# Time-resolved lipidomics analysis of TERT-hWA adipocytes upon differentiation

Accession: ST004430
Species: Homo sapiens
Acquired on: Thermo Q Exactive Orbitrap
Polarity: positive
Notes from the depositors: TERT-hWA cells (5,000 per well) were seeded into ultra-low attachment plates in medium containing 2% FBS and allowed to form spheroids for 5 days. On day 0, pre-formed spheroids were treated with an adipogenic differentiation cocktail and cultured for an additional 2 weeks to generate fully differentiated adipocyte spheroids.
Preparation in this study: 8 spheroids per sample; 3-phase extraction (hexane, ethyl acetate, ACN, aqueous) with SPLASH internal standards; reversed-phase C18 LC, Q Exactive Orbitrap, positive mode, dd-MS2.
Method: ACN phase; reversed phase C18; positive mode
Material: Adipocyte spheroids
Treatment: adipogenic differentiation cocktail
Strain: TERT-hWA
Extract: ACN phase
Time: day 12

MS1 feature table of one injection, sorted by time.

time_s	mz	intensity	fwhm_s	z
1956	334.2227	1.1e5	22	-
1956	1100.7598	1.0e5	8	-
1956	898.7963	1.0e5	11	-
1956	259.1526	1.0e5	922	-
1956	830.8084	1.0e5	14	-
1956	481.8732	9.8e4	14	-
1956	816.8426	9.7e4	16	-
1956	855.8281	9.2e4	24	-
1956	271.1897	9.0e4	806	-
1956	827.8403	8.9e4	11	-
1956	549.8608	8.6e4	11	-
1956	1168.7470	8.2e4	14	-
1956	884.8306	8.1e4	8	-
1956	369.2977	8.0e4	56	-
1956	429.3195	7.7e4	53	-
1956	283.9733	7.3e4	21	-
1956	952.8169	7.0e4	11	-
1956	966.7841	6.0e4	14	-
1959	847.3311	1.2e5	11	-
1959	1179.7816	1.1e5	8	-
1959	779.3432	1.1e5	8	-
1959	1017.2993	1.1e5	8	-
1959	264.9286	1.0e5	11	-
1959	270.9780	9.6e4	11	-
1959	358.2508	9.2e4	14	-
1959	269.0745	8.9e4	66	-
1959	1058.7762	8.1e4	14	-
1959	604.8672	6.8e4	11	-
1959	416.3742	6.5e4	35	-
1959	462.1476	6.0e4	24	-
1962	854.8135	1.5e5	14	-
1962	912.7825	1.5e5	16	-
1962	875.8106	1.5e5	14	1
1962	943.7971	1.3e5	11	-
1962	922.8007	1.3e5	14	-
1962	739.8358	1.2e5	14	-
1962	705.8426	1.2e5	14	-
1962	346.0098	1.2e5	11	-
1962	977.7914	1.1e5	11	-
1962	276.1921	1.1e5	11	-
1962	980.7696	1.0e5	16	-
1962	468.8913	9.9e4	14	-
1962	1079.7729	9.8e4	8	-
1962	1050.7919	8.4e4	8	-
1962	1084.7842	8.4e4	11	2
1962	255.9784	7.3e4	14	-
1962	399.1785	7.0e4	16	-
1962	343.1159	4.8e4	11	-
1962	1184.7330	4.3e4	16	-
1965	252.1446	8.2e4	11	-
1965	1048.7571	6.7e4	14	-
1965	315.0845	5.0e4	16	-
1965	781.8169	4.5e4	11	-
1970	314.0980	4.0e4	16	-
1970	782.8101	4.0e4	13	-
1970	850.7972	3.2e4	11	-
1970	724.7956	2.0e4	22	-
1970	613.8849	1.7e4	14	-
1973	306.8953	9.3e4	22	-
1973	442.8707	8.9e4	19	-
1973	510.8583	8.1e4	19	-
1973	374.8829	7.2e4	19	-
1973	578.8460	6.5e4	14	-
1973	646.8330	5.2e4	14	-
1973	714.8212	4.2e4	14	-
1973	444.8658	3.3e4	16	-
1973	512.8536	3.3e4	16	-
1973	477.9094	1.9e4	19	-
1973	834.7665	1.7e4	13	-
1975	308.8909	3.3e4	22	-
1975	376.8783	3.0e4	19	-
1975	630.8067	2.8e4	24	-
1975	266.1017	2.6e4	27	-
1975	918.7392	2.3e4	14	-
1975	652.7903	2.0e4	19	-
1975	822.8010	1.9e4	16	-
1975	439.8736	1.8e4	16	-
1975	545.8974	1.7e4	16	-
1975	712.8211	1.7e4	13	-
1975	832.8226	1.7e4	13	-
1975	507.8613	1.7e4	11	-
1978	714.7787	3.7e4	19	-
1978	520.8332	3.6e4	27	-
1978	618.8396	3.5e4	22	-
1978	516.8152	2.9e4	22	-
1978	782.7652	2.9e4	16	-
1978	696.8476	2.5e4	22	-
1978	584.8029	2.5e4	16	-
1978	850.7530	2.4e4	19	-
1978	698.7936	2.4e4	19	-
1978	754.8139	2.3e4	16	-
1978	766.7801	2.2e4	19	-
1978	303.8979	2.2e4	19	-
1978	764.8348	1.8e4	19	-
1978	437.8754	1.7e4	19	-
1978	720.7783	1.6e4	14	-
1978	986.7254	1.6e4	11	-
1978	302.8919	1.4e4	41	-
1978	496.8283	1.4e4	27	-
1978	369.8875	1.4e4	16	-
